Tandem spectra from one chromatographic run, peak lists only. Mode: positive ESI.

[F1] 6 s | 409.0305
86.0965 100
58.0656 27
409.0313 26
85.9080 5

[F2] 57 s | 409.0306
86.0965 100
409.0305 27
58.0656 27

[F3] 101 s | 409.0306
86.0965 100
409.0313 31
58.0655 30

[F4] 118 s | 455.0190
86.0965 100
58.0655 27
455.0169 17

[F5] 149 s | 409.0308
86.0964 100
409.0300 27
58.0655 26
206.0394 4

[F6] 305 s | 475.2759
475.2747 100
252.1959 13
135.0804 12
149.0961 11
295.1621 10
163.1116 8
324.0744 7
375.1419 6
108.9183 6
84.0803 6
361.4225 6
197.9943 6
228.8154 6
150.8757 6
65.0107 5
105.8919 5
64.8883 5

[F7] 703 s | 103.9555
62.9294 100

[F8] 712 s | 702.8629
226.9513 100
158.9639 53
90.9766 51
362.9274 12
294.9383 5

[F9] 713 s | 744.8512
200.9520 100
64.9777 45
336.9273 19
158.9650 7
404.9139 6
226.9500 5
90.9764 5
338.1012 5
449.1955 4
168.0974 4
696.0783 4

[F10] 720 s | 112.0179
70.9420 100
88.9523 69
89.0019 36
106.9628 18
98.0072 15

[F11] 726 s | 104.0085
97.0075 100
62.9294 33
78.9971 15
99.0032 7
60.9869 4

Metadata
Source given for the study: environmental samples
MS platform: Q Exactive
Method: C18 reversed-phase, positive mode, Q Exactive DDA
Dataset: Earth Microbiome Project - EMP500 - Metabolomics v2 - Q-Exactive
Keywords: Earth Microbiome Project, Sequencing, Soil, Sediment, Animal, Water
